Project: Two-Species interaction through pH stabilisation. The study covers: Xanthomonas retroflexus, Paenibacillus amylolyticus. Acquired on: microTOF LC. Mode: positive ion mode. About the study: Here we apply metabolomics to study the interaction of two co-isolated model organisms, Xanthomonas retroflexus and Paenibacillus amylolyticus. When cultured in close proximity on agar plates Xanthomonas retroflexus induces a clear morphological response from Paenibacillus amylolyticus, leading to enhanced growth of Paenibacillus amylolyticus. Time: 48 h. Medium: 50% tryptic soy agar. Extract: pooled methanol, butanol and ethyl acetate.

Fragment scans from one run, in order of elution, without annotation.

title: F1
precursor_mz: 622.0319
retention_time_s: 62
peakList:
  126.0121: 19
  245.9506: 16
  267.9542: 13
  269.9450: 22
  274.9442: 21
  289.9522: 28
  290.9374: 14
  291.9514: 13
  292.9374: 15
  311.9569: 13
  329.9670: 16
  331.9605: 27
  333.9576: 19
  349.9694: 14
  351.9668: 21
  391.9830: 12
  393.9770: 64
  413.9810: 22
  415.9793: 26
  416.9698: 14
  455.9901: 35
  457.9900: 14
  475.9953: 56
  477.9901: 54
  540.0060: 183
  541.0069: 22
  558.0184: 83
  622.0310: 999

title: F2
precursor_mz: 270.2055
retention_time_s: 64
peakList:
  98.0822: 120
  110.0795: 46
  138.1472: 87
  141.1195: 110
  166.1386: 84
  183.1654: 560
  184.1675: 82
  211.1582: 999
  212.1629: 78

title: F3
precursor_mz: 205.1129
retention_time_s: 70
peakList:
  91.0771: 132
  115.0756: 399
  116.0792: 67
  117.0799: 341
  118.0867: 999
  119.0880: 87
  128.0749: 34
  130.0844: 229
  132.0993: 237
  133.1044: 42
  142.0837: 295
  143.0911: 611
  144.0980: 342
  146.0779: 423
  147.0846: 48
  155.0782: 52
  159.1088: 108
  170.0780: 150
  188.0851: 55

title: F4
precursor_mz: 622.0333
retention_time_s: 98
peakList:
  248.9333: 16
  269.9473: 19
  285.9651: 14
  287.9538: 15
  289.9570: 19
  290.9432: 15
  309.9690: 17
  311.9601: 14
  329.9693: 13
  331.9614: 44
  351.9730: 21
  352.9549: 13
  353.9583: 23
  373.9644: 16
  391.9852: 14
  393.9749: 37
  395.9720: 19
  413.9817: 37
  415.9783: 20
  455.9931: 45
  457.9853: 14
  475.9963: 60
  477.9910: 97
  478.9837: 12
  540.0073: 186
  541.0056: 28
  558.0184: 64
  622.0291: 999

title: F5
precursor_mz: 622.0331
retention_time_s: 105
peakList:
  126.0108: 15
  245.9491: 23
  269.9484: 27
  274.9442: 15
  287.9538: 20
  289.9549: 30
  309.9597: 17
  329.9706: 20
  331.9652: 20
  333.9552: 13
  351.9669: 31
  371.9764: 13
  373.9720: 13
  393.9765: 51
  413.9834: 28
  415.9782: 27
  455.9868: 53
  475.9959: 55
  477.9865: 75
  540.0059: 229
  541.0125: 22
  558.0225: 52
  622.0289: 999

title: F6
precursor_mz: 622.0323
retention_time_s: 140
peakList:
  155.0963: 15
  189.1064: 17
  211.1528: 17
  267.9582: 16
  268.1489: 15
  269.9580: 20
  274.9430: 16
  286.1534: 28
  287.9589: 19
  289.9600: 23
  309.9633: 23
  329.9702: 24
  331.9649: 30
  351.9755: 26
  393.9774: 55
  413.9840: 30
  415.9864: 22
  455.9919: 45
  475.9952: 35
  477.9943: 68
  540.0101: 207
  541.0141: 23
  558.0216: 40
  622.0336: 999

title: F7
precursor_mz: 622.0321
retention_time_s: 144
peakList:
  187.1183: 16
  189.1035: 23
  215.1534: 17
  229.9366: 16
  244.1407: 14
  245.9472: 13
  247.9425: 22
  267.9488: 17
  287.9590: 16
  289.9557: 14
  290.9394: 19
  291.9474: 16
  292.9319: 19
  311.9592: 14
  331.9644: 23
  349.9753: 15
  351.9708: 20
  371.9794: 20
  393.9781: 50
  413.9790: 23
  415.9798: 33
  455.9937: 52
  476.0008: 43
  477.9900: 80
  540.0084: 183
  541.0137: 18
  558.0204: 51
  622.0311: 999

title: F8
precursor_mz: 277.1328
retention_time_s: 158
peakList:
  103.0774: 117
  120.1020: 999
  121.1047: 142
  166.1011: 55
  186.1095: 57

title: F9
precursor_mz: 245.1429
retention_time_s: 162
peakList:
  98.0802: 167
  103.0771: 142
  112.0502: 44
  120.1017: 699
  125.0934: 58
  137.0897: 95
  153.0832: 243
  154.0917: 999
  155.0951: 79
  172.1289: 263
  217.1477: 162
  228.1172: 43
  245.1396: 94

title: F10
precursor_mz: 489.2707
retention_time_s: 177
peakList:
  120.1025: 88
  136.0948: 115
  154.0923: 40
  217.1473: 73
  229.1689: 555
  235.1579: 58
  245.1407: 999
  246.1432: 180

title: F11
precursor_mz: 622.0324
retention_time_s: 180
peakList:
  120.0999: 16
  155.0986: 15
  171.0955: 25
  189.1053: 12
  226.1329: 13
  267.9478: 14
  286.1439: 16
  287.9593: 18
  289.9526: 24
  290.9434: 18
  329.9664: 26
  331.9614: 26
  351.9671: 24
  352.9517: 12
  373.9833: 13
  393.9794: 66
  411.9867: 18
  413.9832: 26
  415.9781: 31
  455.9958: 33
  457.9841: 24
  475.9979: 46
  477.9933: 71
  478.9913: 16
  540.0083: 166
  541.0158: 23
  558.0164: 53
  622.0311: 999

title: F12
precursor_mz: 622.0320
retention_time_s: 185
peakList:
  126.0110: 16
  197.1439: 18
  245.9479: 13
  267.9489: 16
  269.9485: 28
  274.9421: 16
  287.9653: 13
  289.9568: 27
  290.9361: 14
  291.9505: 15
  311.9636: 20
  331.9607: 35
  333.9560: 16
  351.9670: 25
  393.9792: 65
  413.9809: 48
  415.9797: 23
  455.9940: 32
  475.9969: 46
  477.9930: 51
  540.0098: 169
  541.0085: 17
  558.0170: 58
  622.0315: 999

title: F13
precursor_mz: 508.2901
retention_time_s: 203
peakList:
  119.0699: 84
  120.1024: 181
  127.1067: 111
  136.0943: 394
  147.1324: 116
  155.0991: 520
  171.0935: 109
  183.1647: 324
  215.1499: 76
  217.1472: 587
  218.1502: 131
  226.1671: 166
  233.1410: 355
  240.1830: 244
  244.1787: 999
  245.1484: 136
  252.1453: 419
  261.1347: 147
  268.1717: 102
  302.1765: 80
  304.6987: 175
  318.1534: 70
  337.2316: 898
  338.2361: 160
  365.2255: 538
  366.2299: 100
  454.3112: 87
  484.2938: 97

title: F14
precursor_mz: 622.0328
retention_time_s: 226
peakList:
  245.9508: 13
  247.9467: 17
  269.9475: 12
  287.9603: 17
  289.9512: 28
  290.9386: 14
  291.9466: 17
  292.9356: 12
  309.9559: 17
  331.9630: 21
  333.9589: 13
  351.9704: 33
  373.9743: 17
  393.9782: 57
  413.9792: 31
  415.9851: 24
  455.9897: 32
  457.9852: 21
  475.9948: 37
  477.9909: 63
  540.0079: 179
  541.0092: 13
  558.0218: 42
  622.0297: 999

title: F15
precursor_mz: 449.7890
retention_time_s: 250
peakList:
  112.1084: 127
  118.1029: 31
  120.1017: 60
  127.1075: 50
  140.1019: 37
  142.1164: 130
  155.1012: 116
  156.1101: 78
  157.1252: 85
  169.1243: 182
  183.1634: 96
  186.1494: 55
  197.1181: 215
  214.1430: 309
  216.1444: 30
  217.1482: 67
  231.1826: 55
  245.1420: 36
  274.1681: 31
  283.1963: 40
  294.1632: 52
  311.1891: 103
  413.2333: 276
  414.2346: 82
  430.2585: 999
  431.2618: 251
  441.2224: 133
  442.2430: 35

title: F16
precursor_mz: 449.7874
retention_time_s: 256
peakList:
  112.1094: 78
  115.1077: 68
  120.0999: 41
  142.1141: 60
  154.1152: 39
  155.1013: 74
  156.1110: 39
  157.1258: 69
  169.1261: 242
  170.1242: 36
  183.1629: 100
  186.1544: 48
  197.1171: 212
  214.1441: 220
  217.1517: 78
  231.1834: 54
  245.1375: 62
  252.1407: 44
  294.1725: 47
  310.2039: 35
  311.1963: 79
  399.2076: 40
  413.2351: 267
  414.2421: 48
  430.2614: 999
  431.2634: 216
  432.2607: 50
  441.2265: 124

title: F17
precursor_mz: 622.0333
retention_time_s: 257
peakList:
  171.0955: 14
  247.9432: 15
  287.9607: 17
  289.9549: 31
  290.9359: 28
  292.9408: 16
  309.9615: 15
  329.9702: 16
  331.9629: 34
  333.9573: 14
  351.9669: 24
  353.9594: 23
  373.9673: 17
  393.9749: 55
  395.9761: 15
  411.9888: 15
  413.9794: 41
  415.9782: 32
  455.9894: 55
  475.9965: 70
  477.9915: 82
  478.9797: 18
  540.0084: 184
  541.0102: 26
  558.0192: 57
  622.0304: 999

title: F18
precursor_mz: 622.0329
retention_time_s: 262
peakList:
  126.0134: 18
  269.9456: 16
  287.9609: 21
  289.9540: 27
  290.9367: 22
  291.9478: 12
  311.9609: 13
  331.9633: 31
  333.9570: 25
  349.9771: 20
  351.9685: 34
  352.9549: 13
  353.9670: 19
  373.9674: 17
  393.9750: 42
  411.9890: 12
  413.9836: 34
  415.9823: 21
  455.9856: 34
  457.9803: 12
  475.9974: 47
  477.9915: 83
  478.9793: 13
  540.0059: 185
  541.0070: 19
  558.0153: 45
  622.0295: 999

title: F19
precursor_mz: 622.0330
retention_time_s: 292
peakList:
  126.0116: 14
  204.9834: 16
  269.9467: 18
  289.9498: 29
  309.9612: 16
  329.9637: 14
  331.9618: 43
  351.9696: 32
  393.9741: 68
  413.9874: 27
  415.9799: 29
  455.9898: 31
  457.9905: 14
  475.9948: 48
  477.9898: 64
  540.0054: 178
  558.0168: 63
  559.0223: 13
  622.0294: 999

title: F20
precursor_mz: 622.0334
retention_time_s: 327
peakList:
  269.9498: 24
  287.9553: 26
  289.9525: 33
  291.9469: 16
  311.9541: 25
  331.9633: 37
  333.9547: 20
  351.9660: 28
  393.9773: 50
  395.9638: 19
  413.9801: 28
  415.9818: 28
  455.9901: 42
  475.9952: 67
  477.9883: 73
  540.0078: 170
  541.0048: 18
  558.0112: 58
  622.0300: 999

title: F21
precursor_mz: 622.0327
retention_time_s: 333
peakList:
  204.9868: 15
  245.9458: 15
  247.9462: 20
  269.9536: 16
  289.9566: 22
  290.9390: 21
  329.9633: 18
  331.9645: 31
  333.9623: 15
  351.9687: 14
  353.9531: 14
  393.9771: 42
  413.9825: 47
  415.9763: 26
  455.9943: 42
  475.9954: 39
  477.9963: 65
  540.0071: 206
  541.0090: 19
  558.0182: 66
  622.0303: 999

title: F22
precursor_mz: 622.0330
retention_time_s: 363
peakList:
  287.9537: 33
  288.9417: 17
  289.9553: 21
  299.2679: 22
  331.9640: 36
  351.9670: 36
  353.9594: 19
  373.9691: 18
  393.9753: 50
  413.9815: 30
  455.9907: 51
  475.9958: 42
  477.9924: 45
  540.0075: 183
  558.0203: 78
  622.0305: 999

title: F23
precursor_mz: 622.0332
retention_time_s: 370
peakList:
  287.9577: 26
  289.9531: 33
  311.9577: 24
  331.9643: 43
  351.9696: 20
  393.9778: 51
  413.9848: 29
  415.9784: 22
  455.9904: 36
  475.9939: 50
  477.9896: 47
  540.0065: 197
  541.0191: 22
  558.0189: 52
  622.0299: 999

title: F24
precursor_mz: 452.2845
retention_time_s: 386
peakList:
  237.2330: 47
  280.2755: 185
  311.2678: 999
  312.2712: 173

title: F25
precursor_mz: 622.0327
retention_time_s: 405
peakList:
  269.9490: 30
  311.9563: 23
  331.9596: 52
  351.9673: 22
  373.9660: 25
  393.9757: 51
  413.9847: 33
  415.9712: 27
  455.9868: 55
  475.9923: 56
  477.9889: 85
  540.0062: 155
  540.9998: 22
  558.0135: 57
  622.0279: 999

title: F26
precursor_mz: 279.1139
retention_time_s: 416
peakList:
  105.0552: 138
  152.0803: 375
  153.0823: 66
  165.0871: 361
  166.0913: 257
  167.1015: 999
  168.1049: 158
  176.0792: 155
  177.0858: 575
  178.0924: 848
  179.0989: 294
  180.1060: 50
  194.0869: 233
  195.0950: 817
  196.1026: 86
  205.0855: 261
  206.0876: 69
  223.0881: 290
  224.0935: 66

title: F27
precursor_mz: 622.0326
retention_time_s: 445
peakList:
  269.9449: 23
  289.9539: 30
  329.9669: 17
  331.9550: 42
  351.9663: 28
  393.9743: 47
  395.9751: 21
  413.9792: 40
  415.9808: 40
  455.9951: 38
  475.9933: 46
  477.9940: 56
  540.0090: 142
  541.0096: 33
  558.0203: 55
  619.3080: 26
  622.0303: 999

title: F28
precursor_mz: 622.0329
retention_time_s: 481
peakList:
  267.9541: 20
  287.9557: 19
  289.9554: 23
  331.9577: 23
  351.9629: 19
  393.9772: 45
  413.9800: 37
  415.9764: 27
  455.9931: 38
  457.9849: 20
  475.9924: 52
  477.9938: 72
  540.0057: 151
  541.0049: 21
  558.0186: 57
  619.4362: 21
  622.0295: 999

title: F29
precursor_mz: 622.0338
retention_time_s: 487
peakList:
  267.9476: 24
  269.9458: 24
  274.9464: 21
  289.9511: 28
  331.9591: 28
  351.9691: 27
  393.9756: 36
  413.9796: 26
  415.9754: 21
  455.9906: 29
  457.9854: 24
  475.9922: 33
  477.9871: 61
  540.0070: 163
  541.0048: 34
  558.0118: 66
  622.0284: 999

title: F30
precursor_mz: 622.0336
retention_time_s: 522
peakList:
  269.9415: 24
  289.9584: 35
  329.9681: 27
  331.9654: 50
  351.9732: 23
  393.9753: 52
  415.9789: 30
  455.9910: 32
  475.9984: 50
  477.9906: 47
  481.4281: 41
  540.0098: 219
  541.0114: 40
  558.0121: 60
  622.0311: 999
